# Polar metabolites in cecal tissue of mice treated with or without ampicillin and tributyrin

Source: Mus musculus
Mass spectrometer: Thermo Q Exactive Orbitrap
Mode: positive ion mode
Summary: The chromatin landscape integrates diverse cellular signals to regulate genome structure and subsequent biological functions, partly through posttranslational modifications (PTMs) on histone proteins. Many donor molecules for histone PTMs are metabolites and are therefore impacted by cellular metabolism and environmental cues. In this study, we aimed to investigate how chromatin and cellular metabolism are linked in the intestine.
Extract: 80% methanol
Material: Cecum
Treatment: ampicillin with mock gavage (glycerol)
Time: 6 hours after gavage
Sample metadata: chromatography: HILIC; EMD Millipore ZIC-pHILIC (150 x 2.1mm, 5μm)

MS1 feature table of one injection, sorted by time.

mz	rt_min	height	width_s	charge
174.938	18.98	1.2e5	15	-
186.918	18.98	1.1e5	13	-
250.892	19.01	7.7e5	15	-
252.907	19.01	5.8e5	15	-
280.902	19.01	3.3e5	13	-
312.892	19.01	2.8e5	15	-
334.874	19.01	2.7e5	13	-
236.998	19.01	1.7e5	29	-
242.925	19.01	1.7e5	17	-
268.902	19.01	1.6e5	15	-
348.889	19.01	9.5e4	13	-
296.897	19.01	9.1e4	13	-
228.007	19.01	7.9e4	15	-
146.932	19.01	7.1e4	15	-
480.857	19.01	7.8e4	13	1
440.838	19.01	7.8e4	15	-
90.055	19.04	6.3e5	21	-
105.042	19.04	4.6e5	29	-
318.879	19.04	1.7e5	15	-
290.884	19.04	1.5e5	13	-
320.895	19.04	9.3e4	13	-
396.874	19.04	7.9e4	13	-
502.838	19.05	8.5e4	13	1
104.107	19.07	2.6e5	21	-
258.941	19.07	9.0e4	19	-
258.980	19.07	8.7e4	21	-
147.998	19.07	7.3e4	25	-
226.951	19.10	6.3e5	19	-
302.905	19.10	4.0e5	19	-
340.882	19.10	1.1e5	17	-
104.008	19.10	1.0e5	25	-
548.865	19.11	1.0e5	17	-
438.880	19.11	7.8e4	21	1
296.918	19.14	8.3e5	19	1
264.928	19.14	8.0e5	19	-
106.971	19.14	6.8e5	23	-
318.900	19.14	5.3e5	19	1
252.928	19.14	4.2e5	19	-
274.910	19.14	4.1e5	17	-
212.936	19.14	3.6e5	21	-
132.003	19.14	3.3e5	23	-
130.969	19.14	3.0e5	21	-
304.921	19.14	2.6e5	19	-
380.900	19.14	2.3e5	19	-
72.981	19.14	2.3e5	19	-
332.916	19.14	2.0e5	19	-
280.923	19.14	1.9e5	19	-
348.910	19.14	1.2e5	19	-
370.892	19.14	1.1e5	15	-
208.938	19.14	8.9e4	21	-
402.882	19.14	8.7e4	19	-
358.918	19.14	8.2e4	21	-
169.980	19.14	7.2e4	21	-
342.897	19.14	6.9e4	19	-
486.865	19.14	1.5e5	17	1
446.846	19.14	1.4e5	19	1
570.847	19.14	1.2e5	19	1
464.883	19.14	1.1e5	17	1
508.847	19.14	8.4e4	19	-
468.891	19.14	8.0e4	17	-
632.848	19.14	7.8e4	23	1
448.862	19.14	7.4e4	19	-
654.830	19.14	7.2e4	29	1
476.857	19.14	7.0e4	17	-
139.098	19.17	2.3e5	76	-
274.936	19.17	1.0e5	21	-
259.064	19.17	8.5e4	19	-
231.069	19.17	7.7e4	17	-
70.065	19.17	7.6e4	166	-
191.077	19.23	3.4e5	19	1
169.095	19.23	2.6e5	15	-
191.102	19.23	2.4e5	25	-
129.102	19.23	1.2e5	27	-
101.107	19.23	1.2e5	25	-
137.103	19.23	1.0e5	13	-
136.048	19.23	8.1e4	29	-
84.081	19.26	8.0e5	19	-
155.127	19.26	5.9e5	17	-
90.055	19.30	6.5e5	35	-
114.091	19.30	3.8e5	52	-
189.134	19.30	3.5e5	17	1
148.110	19.30	7.6e4	15	-
70.065	19.33	1.2e5	10	-
72.982	19.36	2.0e5	8	-
144.982	19.42	3.3e5	33	-
197.101	19.42	2.4e5	31	-
59.061	19.45	6.7e5	475	-
158.092	19.45	9.0e4	29	-
70.065	19.49	2.1e5	12	-
58.065	19.49	7.0e4	42	-
104.107	19.58	3.4e5	110	-
106.086	19.62	2.0e5	14	-
349.230	19.62	9.2e4	16	-
218.186	19.62	7.1e4	48	-
176.116	19.65	6.8e5	29	-
219.109	19.65	2.4e5	25	-
213.075	19.65	1.3e5	29	-
219.083	19.65	1.1e5	17	-
668.970	19.65	8.5e4	14	1
184.124	19.68	3.5e5	27	-
